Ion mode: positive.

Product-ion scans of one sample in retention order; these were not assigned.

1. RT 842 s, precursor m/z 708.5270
        mz  rel. int.
=====================
  327.0883         81
  383.1489        179
  439.2125        528
  440.2155        108
  495.2776        999
  496.2797        280
  497.2817         35
  551.3403        289
  552.3469         85
  607.4006         59

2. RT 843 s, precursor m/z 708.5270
        mz  rel. int.
=====================
  206.1236         42
  327.0862         65
  383.1501        243
  439.2120        508
  440.2151        115
  495.2760        999
  496.2793        245
  551.3405        280
  552.3415         70
  607.4072         56

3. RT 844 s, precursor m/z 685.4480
        mz  rel. int.
=====================
  120.0874         51
  165.1757         52
  200.1523         37
  225.1404         55
  241.1731         97
  343.0303         36
  406.1089         43
  598.2368         81
  668.5614         52
  685.4479        999

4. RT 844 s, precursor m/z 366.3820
        mz  rel. int.
=====================
   88.0802        136
   97.1017         30
  102.0959        132
  165.9863         40
  166.9899         95
  200.2065        124
  284.3033        999
  285.3064        184
  324.3339         31
  366.3805         41

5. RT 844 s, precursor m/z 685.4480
        mz  rel. int.
=====================
  121.0179         43
  134.0983         41
  135.1190         53
  161.0483         39
  211.1285         65
  241.1728         79
  241.1904         39
  321.9650         48
  666.5692         44
  685.4485        999

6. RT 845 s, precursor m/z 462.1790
        mz  rel. int.
=====================
  141.9833        132
  183.9931         58
  224.9663         63
  248.9688         40
  266.9782        172
  306.9982         84
  320.0057         66
  420.1696        119
  444.1682         43
  462.1800        999

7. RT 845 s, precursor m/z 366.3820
        mz  rel. int.
=====================
   88.0797        338
  102.0937        214
  165.9796        187
  166.9905        147
  199.9717         81
  200.2052        611
  201.2090         63
  284.3025        999
  285.3069        291
  326.9774         72

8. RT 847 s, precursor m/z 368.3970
        mz  rel. int.
=====================
   88.0799        209
  102.0956         84
  149.0504         51
  165.9821         45
  166.9899        132
  200.2070        638
  201.2113         62
  324.3326         64
  326.9660         57
  368.4007        999

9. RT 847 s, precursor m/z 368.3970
        mz  rel. int.
=====================
   88.0786        115
  102.0960        104
  116.1079         31
  166.9931         70
  200.2070        527
  201.2083         38
  250.9779         34
  267.0050         30
  285.3078         40
  368.3982        999

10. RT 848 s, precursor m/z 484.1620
        mz  rel. int.
=====================
  120.0795         24
  142.9471         67
  146.0999         25
  150.1017         20
  212.2544         30
  320.0014         21
  420.1342         50
  423.4419         27
  469.4121         40
  484.1636        999

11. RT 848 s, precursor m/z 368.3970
        mz  rel. int.
=====================
   83.0863         58
   88.0790         78
  102.0956        100
  165.9809         71
  166.9894         60
  200.2075        660
  201.2077         96
  266.9965         48
  324.3325         88
  368.3962        999

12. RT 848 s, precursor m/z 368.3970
        mz  rel. int.
=====================
   81.0753         37
   88.0784         50
  102.0969         82
  166.9980         36
  200.2072        491
  201.2141         55
  296.9171         61
  324.3318         45
  326.9763        120
  368.3972        999

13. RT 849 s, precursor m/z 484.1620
        mz  rel. int.
=====================
  117.0553         27
  121.1099         26
  131.0985         27
  175.0038         28
  203.0877         41
  291.9755         28
  294.1007         38
  410.1920         30
  431.1199         31
  484.1631        999

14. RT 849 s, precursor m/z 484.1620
        mz  rel. int.
=====================
   98.0641         36
  132.0757         72
  135.1226         54
  197.9483         56
  234.2135         40
  245.1426         36
  378.0953         41
  378.1257         40
  454.1223         55
  484.1649        999

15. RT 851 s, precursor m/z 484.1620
        mz  rel. int.
=====================
  146.0970         52
  187.0936         81
  226.9843         65
  278.0941        105
  292.9836         70
  308.0013        111
  390.0713         89
  392.3405        133
  443.2249         57
  484.1690        999

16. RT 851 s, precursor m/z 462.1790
        mz  rel. int.
=====================
  141.9831        109
  183.9941         50
  224.9652         56
  248.9698         39
  266.9793        127
  306.9986         61
  320.0044         55
  420.1694        129
  421.1721         28
  462.1813        999

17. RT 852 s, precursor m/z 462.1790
        mz  rel. int.
=====================
  141.9824        114
  183.9929         40
  224.9674         51
  248.9677         31
  266.9766        138
  306.9978         73
  320.0045         79
  420.1686        134
  444.1675         53
  462.1806        999

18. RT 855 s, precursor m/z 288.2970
        mz  rel. int.
=====================
   70.0690        380
   85.1050        126
   88.0798        999
  102.0992        114
  106.0690         72
  106.0904        620
  150.0685         85
  248.9988         85
  270.2837        172
  288.2988        777

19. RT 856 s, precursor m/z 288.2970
        mz  rel. int.
=====================
   68.0553         60
   70.0686        729
   88.0790        708
   89.0852         97
  101.0823         60
  106.0910        999
  203.0070         86
  248.9953        107
  270.2821        211
  288.2966        559

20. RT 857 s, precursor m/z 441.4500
        mz  rel. int.
=====================
  212.2433        115
  230.2545        999
  231.2574        139

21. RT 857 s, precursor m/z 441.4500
        mz  rel. int.
=====================
  212.2429        116
  213.2481         23
  230.2545        999
  231.2561        148

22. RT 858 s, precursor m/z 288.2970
        mz  rel. int.
=====================
   70.0687        398
   71.0895         53
   88.0784        999
  102.0972         75
  106.0906        700
  178.9684        122
  206.9945         50
  248.9983        117
  250.9774         69
  288.2939        365

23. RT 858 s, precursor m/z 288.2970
        mz  rel. int.
=====================
   70.0678        479
   88.0778        817
  102.0944        247
  106.0897        999
  107.0908         80
  222.9465        167
  226.2481        103
  248.9967        191
  250.9849        113
  288.2996        828

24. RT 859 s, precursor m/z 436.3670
        mz  rel. int.
=====================
   65.0398         21
   91.0582        999
   92.0622         93
  106.0703         39
  165.0749         40
  166.0830        107
  179.0922         45
  181.1071        165

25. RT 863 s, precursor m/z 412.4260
        mz  rel. int.
=====================
  109.1055         21
  212.2435        283
  213.2490         26
  226.2207         21
  227.2085        104
  230.2547        999
  231.2588        119
  394.4131         22

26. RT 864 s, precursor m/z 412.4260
        mz  rel. int.
=====================
   95.0895         25
  212.2438        293
  213.2486         31
  226.2218         21
  227.2077        121
  228.2138         22
  230.2546        999
  231.2583        144

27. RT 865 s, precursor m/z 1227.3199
        mz  rel. int.
=====================
 1225.3252        102
 1227.3231        999

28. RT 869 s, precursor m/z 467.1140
        mz  rel. int.
=====================
   95.0886        111
  141.9837        127
  209.0229        145
  224.9592        227
  345.1534        496
  362.1801        374
  379.1461        142
  420.1695        193
  422.1659        147
  467.1188        999

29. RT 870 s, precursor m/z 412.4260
        mz  rel. int.
=====================
   95.0912         32
  116.0574         44
  212.2433        212
  227.2087        145
  230.2551        999
  231.2585         71

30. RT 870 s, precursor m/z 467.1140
        mz  rel. int.
=====================
  277.9954        212
  345.1548        440
  362.1936        219
  379.1509        220
  390.1065        294
  420.1513        200
  420.1829        291
  421.1719        260
  448.1349        237
  467.1111        999
